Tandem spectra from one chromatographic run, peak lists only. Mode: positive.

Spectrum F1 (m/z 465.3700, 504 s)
mz[279.260] = 45 | mz[334.254] = 35 | mz[377.435] = 1000 | mz[378.423] = 802 | mz[391.439] = 40 | mz[405.268] = 50 | mz[407.435] = 65 | mz[420.688] = 67 | mz[433.466] = 44 | mz[446.370] = 87.

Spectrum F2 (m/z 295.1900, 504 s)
mz[209.260] = 50 | mz[210.190] = 109 | mz[211.248] = 226 | mz[212.193] = 57 | mz[237.301] = 65 | mz[238.265] = 58 | mz[263.282] = 33 | mz[267.259] = 41 | mz[277.277] = 1000 | mz[278.177] = 31.

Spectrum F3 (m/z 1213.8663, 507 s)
mz[616.970] = 300 | mz[640.443] = 233 | mz[939.688] = 448 | mz[948.414] = 218 | mz[1037.729] = 386 | mz[1083.402] = 230 | mz[1100.252] = 296 | mz[1130.359] = 168 | mz[1164.431] = 240 | mz[1193.124] = 1000.

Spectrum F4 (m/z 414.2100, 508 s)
mz[313.361] = 274 | mz[339.374] = 152 | mz[340.409] = 146 | mz[351.360] = 466 | mz[369.416] = 469 | mz[378.320] = 134 | mz[379.379] = 282 | mz[395.428] = 326 | mz[396.386] = 1000 | mz[397.353] = 757.

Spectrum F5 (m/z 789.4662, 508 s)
mz[100.911] = 25 | mz[105.876] = 21 | mz[212.925] = 19 | mz[302.178] = 32 | mz[376.257] = 42 | mz[377.266] = 19 | mz[404.208] = 19 | mz[414.206] = 1000 | mz[432.216] = 206 | mz[604.537] = 102.

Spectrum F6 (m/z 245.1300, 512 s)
mz[123.083] = 207 | mz[149.127] = 314 | mz[162.076] = 335 | mz[175.174] = 280 | mz[187.169] = 736 | mz[189.162] = 654 | mz[201.180] = 530 | mz[203.130] = 1000 | mz[217.241] = 839 | mz[227.197] = 877.

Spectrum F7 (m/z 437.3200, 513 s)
mz[98.985] = 160 | mz[123.117] = 150 | mz[163.199] = 129 | mz[216.144] = 168 | mz[293.178] = 207 | mz[302.176] = 187 | mz[376.260] = 468 | mz[377.264] = 321 | mz[378.265] = 1000 | mz[420.210] = 209.

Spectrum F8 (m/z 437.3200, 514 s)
mz[249.311] = 70 | mz[353.315] = 123 | mz[375.740] = 74 | mz[376.442] = 504 | mz[378.427] = 561 | mz[391.415] = 190 | mz[401.457] = 203 | mz[405.451] = 227 | mz[419.380] = 1000 | mz[420.464] = 431.

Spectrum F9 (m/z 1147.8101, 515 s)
mz[453.038] = 205 | mz[755.774] = 219 | mz[772.675] = 363 | mz[790.972] = 179 | mz[851.755] = 298 | mz[864.643] = 229 | mz[882.639] = 163 | mz[940.903] = 641 | mz[1070.616] = 233 | mz[1129.988] = 1000.

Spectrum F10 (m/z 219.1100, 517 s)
mz[135.084] = 261 | mz[136.066] = 73 | mz[149.130] = 46 | mz[177.225] = 115 | mz[191.197] = 1000 | mz[192.166] = 809 | mz[192.923] = 38 | mz[201.252] = 366 | mz[209.243] = 28 | mz[210.130] = 19.

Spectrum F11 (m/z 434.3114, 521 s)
mz[131.037] = 37 | mz[141.099] = 29 | mz[334.949] = 28 | mz[357.417] = 52 | mz[371.221] = 29 | mz[376.437] = 1000 | mz[384.955] = 35 | mz[402.373] = 42 | mz[416.454] = 180 | mz[418.751] = 32.

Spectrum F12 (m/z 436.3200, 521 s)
mz[324.354] = 27 | mz[352.418] = 35 | mz[373.458] = 47 | mz[376.458] = 188 | mz[377.429] = 1000 | mz[392.348] = 29 | mz[402.437] = 35 | mz[404.467] = 87 | mz[417.685] = 35 | mz[419.347] = 77.

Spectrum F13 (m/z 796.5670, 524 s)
mz[457.463] = 242 | mz[508.536] = 279 | mz[659.587] = 295 | mz[705.077] = 561 | mz[724.626] = 586 | mz[725.899] = 251 | mz[760.588] = 610 | mz[761.724] = 237 | mz[778.750] = 1000 | mz[796.567] = 510.

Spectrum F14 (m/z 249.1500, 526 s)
mz[127.115] = 1000 | mz[135.087] = 46 | mz[149.156] = 233 | mz[175.223] = 49 | mz[189.220] = 164 | mz[191.222] = 77 | mz[203.262] = 133 | mz[207.147] = 107 | mz[217.202] = 109 | mz[231.261] = 791.

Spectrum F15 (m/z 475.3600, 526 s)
mz[100.112] = 771 | mz[102.128] = 138 | mz[140.143] = 20 | mz[376.260] = 1000 | mz[475.354] = 25.

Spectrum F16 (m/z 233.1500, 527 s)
mz[107.049] = 59 | mz[135.080] = 732 | mz[149.060] = 408 | mz[175.112] = 64 | mz[177.091] = 90 | mz[187.112] = 123 | mz[191.107] = 71 | mz[205.122] = 180 | mz[215.143] = 275 | mz[233.154] = 1000.

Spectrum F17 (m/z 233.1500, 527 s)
mz[135.114] = 433 | mz[149.129] = 320 | mz[161.174] = 39 | mz[163.163] = 47 | mz[173.195] = 65 | mz[175.156] = 59 | mz[177.224] = 81 | mz[205.241] = 169 | mz[215.232] = 1000 | mz[215.954] = 48.

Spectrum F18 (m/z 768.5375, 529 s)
mz[451.285] = 283 | mz[570.544] = 257 | mz[594.447] = 262 | mz[692.907] = 281 | mz[694.800] = 323 | mz[712.539] = 617 | mz[717.050] = 280 | mz[732.588] = 264 | mz[737.822] = 336 | mz[750.548] = 1000.

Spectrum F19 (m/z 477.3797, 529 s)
mz[209.151] = 441 | mz[364.411] = 156 | mz[376.373] = 1000 | mz[377.353] = 610 | mz[378.439] = 155 | mz[390.416] = 95 | mz[432.409] = 205 | mz[458.531] = 70 | mz[459.446] = 215 | mz[460.519] = 97.

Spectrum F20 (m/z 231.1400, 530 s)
mz[135.160] = 377 | mz[138.021] = 70 | mz[157.867] = 32 | mz[161.204] = 586 | mz[173.161] = 243 | mz[174.152] = 77 | mz[185.223] = 97 | mz[189.210] = 1000 | mz[194.913] = 36 | mz[213.273] = 585.

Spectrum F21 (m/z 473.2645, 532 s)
mz[370.332] = 161 | mz[374.431] = 1000 | mz[409.391] = 223 | mz[410.450] = 206 | mz[417.269] = 342 | mz[427.369] = 168 | mz[441.325] = 301 | mz[454.377] = 211 | mz[455.376] = 730 | mz[456.388] = 197.

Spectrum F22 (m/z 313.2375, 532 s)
mz[99.119] = 235 | mz[140.144] = 92 | mz[171.114] = 105 | mz[191.119] = 130 | mz[225.275] = 277 | mz[267.277] = 263 | mz[277.251] = 106 | mz[283.204] = 280 | mz[295.288] = 1000 | mz[296.214] = 94.

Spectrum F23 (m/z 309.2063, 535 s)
mz[195.170] = 1000 | mz[207.252] = 144 | mz[235.224] = 84 | mz[237.212] = 91 | mz[253.189] = 87 | mz[263.266] = 64 | mz[273.232] = 54 | mz[277.157] = 42 | mz[291.302] = 478 | mz[292.165] = 51.

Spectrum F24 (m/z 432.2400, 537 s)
mz[193.211] = 86 | mz[251.302] = 119 | mz[267.270] = 183 | mz[320.920] = 86 | mz[369.370] = 361 | mz[374.333] = 314 | mz[387.201] = 665 | mz[400.346] = 109 | mz[414.347] = 869 | mz[415.325] = 1000.

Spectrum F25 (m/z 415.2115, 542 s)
mz[119.160] = 1000 | mz[120.160] = 307 | mz[127.036] = 71 | mz[133.067] = 52 | mz[277.284] = 68 | mz[295.275] = 230 | mz[296.278] = 137 | mz[353.422] = 89 | mz[371.449] = 52 | mz[398.428] = 91.

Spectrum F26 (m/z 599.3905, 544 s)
mz[138.125] = 98 | mz[210.235] = 403 | mz[216.158] = 538 | mz[224.230] = 158 | mz[298.268] = 925 | mz[302.275] = 288 | mz[385.390] = 819 | mz[416.345] = 453 | mz[467.508] = 1000 | mz[581.403] = 200.

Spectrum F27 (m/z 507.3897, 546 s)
mz[98.096] = 10 | mz[140.107] = 15 | mz[140.143] = 13 | mz[241.140] = 95 | mz[292.202] = 9 | mz[353.266] = 117 | mz[395.264] = 575 | mz[435.343] = 14 | mz[488.950] = 8 | mz[507.388] = 1000.

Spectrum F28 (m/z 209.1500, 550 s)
mz[135.108] = 125 | mz[149.193] = 101 | mz[151.156] = 116 | mz[153.171] = 745 | mz[163.164] = 150 | mz[167.129] = 273 | mz[173.210] = 45 | mz[181.234] = 92 | mz[191.206] = 1000 | mz[191.847] = 100.

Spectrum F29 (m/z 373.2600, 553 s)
mz[231.162] = 59 | mz[251.311] = 92 | mz[313.384] = 222 | mz[315.348] = 71 | mz[317.369] = 291 | mz[318.299] = 64 | mz[341.153] = 70 | mz[355.366] = 807 | mz[356.275] = 1000 | mz[359.372] = 72.

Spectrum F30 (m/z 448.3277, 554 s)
mz[374.317] = 183 | mz[375.384] = 417 | mz[385.349] = 282 | mz[390.376] = 354 | mz[392.321] = 118 | mz[402.494] = 123 | mz[403.475] = 747 | mz[416.307] = 110 | mz[430.418] = 1000 | mz[431.390] = 239.

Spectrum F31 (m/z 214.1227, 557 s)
mz[113.031] = 271 | mz[127.139] = 35 | mz[135.871] = 32 | mz[141.187] = 69 | mz[155.130] = 613 | mz[157.144] = 25 | mz[158.145] = 1000 | mz[158.810] = 53 | mz[184.851] = 66 | mz[187.074] = 37.

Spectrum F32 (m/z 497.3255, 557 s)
mz[116.107] = 84 | mz[123.042] = 45 | mz[123.080] = 44 | mz[125.095] = 32 | mz[140.144] = 56 | mz[149.060] = 33 | mz[365.273] = 36 | mz[384.269] = 173 | mz[385.278] = 33 | mz[410.221] = 1000.

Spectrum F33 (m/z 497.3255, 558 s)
mz[384.434] = 256 | mz[385.432] = 101 | mz[410.436] = 1000 | mz[437.418] = 205 | mz[439.459] = 188 | mz[452.490] = 102 | mz[465.432] = 141 | mz[478.525] = 207 | mz[479.496] = 504 | mz[480.430] = 266.

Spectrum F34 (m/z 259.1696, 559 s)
mz[135.048] = 108 | mz[137.117] = 962 | mz[149.102] = 217 | mz[185.209] = 130 | mz[189.178] = 152 | mz[201.182] = 194 | mz[203.164] = 376 | mz[215.183] = 807 | mz[217.212] = 1000 | mz[241.249] = 805.

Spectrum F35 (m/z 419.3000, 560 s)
mz[165.171] = 204 | mz[169.159] = 72 | mz[335.312] = 67 | mz[359.374] = 29 | mz[360.382] = 43 | mz[363.377] = 36 | mz[374.405] = 1000 | mz[375.346] = 52 | mz[401.410] = 189 | mz[402.364] = 37.

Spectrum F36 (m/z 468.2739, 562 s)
mz[405.467] = 299 | mz[408.395] = 177 | mz[410.429] = 381 | mz[422.509] = 223 | mz[423.468] = 691 | mz[433.471] = 147 | mz[436.501] = 126 | mz[449.490] = 463 | mz[450.482] = 1000 | mz[451.460] = 360.

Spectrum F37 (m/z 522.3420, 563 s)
mz[209.151] = 449 | mz[410.381] = 182 | mz[434.482] = 89 | mz[446.454] = 149 | mz[459.486] = 110 | mz[464.437] = 234 | mz[477.388] = 1000 | mz[490.456] = 92 | mz[504.484] = 458 | mz[505.499] = 203.

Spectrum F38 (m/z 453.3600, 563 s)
mz[138.128] = 21 | mz[140.107] = 91 | mz[149.059] = 17 | mz[210.185] = 26 | mz[217.154] = 26 | mz[227.212] = 21 | mz[308.197] = 25 | mz[393.275] = 1000 | mz[395.362] = 19 | mz[408.296] = 100.

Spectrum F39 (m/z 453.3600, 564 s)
mz[351.346] = 14 | mz[379.453] = 13 | mz[393.436] = 142 | mz[394.356] = 11 | mz[408.431] = 1000 | mz[409.062] = 79 | mz[421.451] = 12 | mz[435.464] = 109 | mz[436.459] = 25.

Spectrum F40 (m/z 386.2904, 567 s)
mz[207.177] = 64 | mz[255.231] = 574 | mz[305.358] = 34 | mz[322.123] = 45 | mz[323.264] = 1000 | mz[341.279] = 443 | mz[351.338] = 39 | mz[354.315] = 39 | mz[368.378] = 99 | mz[369.375] = 108.

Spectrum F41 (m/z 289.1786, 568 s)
mz[149.086] = 136 | mz[167.212] = 57 | mz[229.282] = 143 | mz[231.245] = 86 | mz[233.232] = 89 | mz[243.288] = 140 | mz[245.307] = 60 | mz[261.224] = 148 | mz[271.296] = 1000 | mz[272.220] = 79.

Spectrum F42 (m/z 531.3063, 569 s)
mz[156.100] = 196 | mz[390.454] = 295 | mz[399.394] = 165 | mz[468.458] = 175 | mz[471.339] = 654 | mz[473.382] = 206 | mz[486.519] = 190 | mz[499.522] = 280 | mz[513.388] = 1000 | mz[514.345] = 156.

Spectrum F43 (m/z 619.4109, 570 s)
mz[138.133] = 266 | mz[210.244] = 1000 | mz[506.545] = 76 | mz[507.536] = 222 | mz[543.586] = 107 | mz[559.535] = 78 | mz[561.514] = 124 | mz[587.496] = 63 | mz[601.514] = 232 | mz[602.520] = 617.

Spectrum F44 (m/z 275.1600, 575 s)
mz[107.086] = 112 | mz[125.096] = 416 | mz[135.080] = 170 | mz[149.060] = 658 | mz[153.091] = 1000 | mz[215.143] = 149 | mz[219.101] = 254 | mz[229.159] = 217 | mz[233.153] = 101 | mz[257.153] = 348.

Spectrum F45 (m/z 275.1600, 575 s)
mz[149.135] = 117 | mz[153.171] = 1000 | mz[215.256] = 69 | mz[217.212] = 98 | mz[219.274] = 151 | mz[229.256] = 107 | mz[233.278] = 76 | mz[247.287] = 131 | mz[257.305] = 552 | mz[258.183] = 52.

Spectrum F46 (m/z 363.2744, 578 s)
mz[163.139] = 94 | mz[209.195] = 1000 | mz[289.323] = 148 | mz[291.318] = 479 | mz[303.343] = 648 | mz[307.340] = 141 | mz[327.351] = 93 | mz[345.333] = 672 | mz[346.356] = 170 | mz[348.372] = 286.

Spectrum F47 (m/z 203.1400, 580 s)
mz[95.100] = 187 | mz[119.080] = 337 | mz[135.165] = 253 | mz[143.167] = 701 | mz[147.125] = 881 | mz[159.197] = 247 | mz[161.201] = 1000 | mz[162.066] = 391 | mz[175.205] = 973 | mz[186.183] = 173.

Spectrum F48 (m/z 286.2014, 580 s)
mz[149.058] = 64 | mz[215.244] = 28 | mz[230.270] = 64 | mz[248.310] = 28 | mz[251.309] = 81 | mz[254.123] = 69 | mz[257.286] = 34 | mz[268.310] = 749 | mz[269.247] = 1000 | mz[270.211] = 35.

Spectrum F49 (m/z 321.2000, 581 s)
mz[154.145] = 49 | mz[155.143] = 30 | mz[223.131] = 18 | mz[245.223] = 1000 | mz[285.272] = 29 | mz[289.282] = 53 | mz[291.256] = 110 | mz[302.335] = 26 | mz[303.310] = 246 | mz[304.282] = 27.

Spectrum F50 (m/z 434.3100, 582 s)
mz[97.065] = 51 | mz[115.075] = 109 | mz[129.091] = 115 | mz[184.169] = 106 | mz[233.117] = 54 | mz[249.160] = 170 | mz[334.201] = 119 | mz[350.243] = 784 | mz[376.258] = 71 | mz[416.290] = 1000.

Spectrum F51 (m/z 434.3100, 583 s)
mz[209.207] = 17 | mz[210.262] = 17 | mz[334.650] = 33 | mz[371.290] = 69 | mz[376.447] = 47 | mz[378.392] = 19 | mz[388.475] = 17 | mz[399.463] = 20 | mz[416.467] = 1000 | mz[417.452] = 226.

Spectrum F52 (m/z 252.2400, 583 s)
mz[138.175] = 284 | mz[140.181] = 209 | mz[149.143] = 18 | mz[153.161] = 289 | mz[180.223] = 1000 | mz[180.911] = 89 | mz[210.256] = 28 | mz[224.281] = 17 | mz[234.265] = 198 | mz[235.169] = 41.

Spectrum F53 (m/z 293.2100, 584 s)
mz[109.101] = 389 | mz[123.080] = 745 | mz[149.060] = 1000 | mz[153.091] = 661 | mz[155.107] = 406 | mz[165.127] = 512 | mz[209.129] = 400 | mz[235.169] = 430 | mz[275.160] = 476 | mz[275.199] = 987.

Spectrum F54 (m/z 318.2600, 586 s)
mz[179.219] = 65 | mz[204.186] = 48 | mz[215.266] = 45 | mz[216.162] = 48 | mz[230.293] = 55 | mz[258.317] = 44 | mz[262.285] = 63 | mz[273.331] = 68 | mz[282.349] = 130 | mz[300.331] = 1000.

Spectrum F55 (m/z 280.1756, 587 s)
mz[89.052] = 424 | mz[145.013] = 1000 | mz[151.062] = 299 | mz[205.227] = 74 | mz[206.243] = 160 | mz[207.099] = 316 | mz[234.293] = 226 | mz[244.310] = 66 | mz[262.299] = 831 | mz[263.197] = 818.

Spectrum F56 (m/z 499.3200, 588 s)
mz[411.430] = 223 | mz[412.345] = 1000 | mz[439.477] = 247 | mz[441.281] = 269 | mz[453.391] = 213 | mz[454.356] = 451 | mz[467.419] = 172 | mz[480.540] = 114 | mz[481.522] = 630 | mz[482.446] = 220.

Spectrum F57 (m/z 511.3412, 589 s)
mz[399.353] = 214 | mz[406.437] = 98 | mz[410.340] = 477 | mz[411.365] = 134 | mz[412.318] = 1000 | mz[451.434] = 230 | mz[453.463] = 386 | mz[466.411] = 192 | mz[493.436] = 356 | mz[494.384] = 137.

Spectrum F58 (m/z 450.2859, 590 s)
mz[376.406] = 30 | mz[377.386] = 53 | mz[387.367] = 42 | mz[392.441] = 16 | mz[394.425] = 29 | mz[404.377] = 102 | mz[405.389] = 335 | mz[431.454] = 32 | mz[433.412] = 1000 | mz[434.400] = 25.

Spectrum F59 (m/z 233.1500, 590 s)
mz[135.081] = 34 | mz[149.060] = 648 | mz[177.091] = 30 | mz[187.112] = 32 | mz[191.107] = 25 | mz[205.086] = 40 | mz[205.122] = 163 | mz[215.106] = 23 | mz[215.143] = 54 | mz[233.154] = 1000.

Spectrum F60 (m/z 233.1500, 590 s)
mz[135.100] = 140 | mz[149.117] = 775 | mz[149.873] = 62 | mz[163.182] = 123 | mz[175.204] = 148 | mz[187.198] = 218 | mz[189.241] = 177 | mz[215.269] = 1000 | mz[216.134] = 84 | mz[218.253] = 65.

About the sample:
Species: Homo sapiens
Instrument: LTQ Orbitrap Velos
Study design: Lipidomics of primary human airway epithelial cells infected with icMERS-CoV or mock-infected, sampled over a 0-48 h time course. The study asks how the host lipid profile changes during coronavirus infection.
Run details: treatment: icMERS-CoV infection; material: primary human airway epithelial cells; time: 24 h; method: lipidomics LC-MS/MS positive mode, HSS T3 column, LTQ Orbitrap Velos
Project: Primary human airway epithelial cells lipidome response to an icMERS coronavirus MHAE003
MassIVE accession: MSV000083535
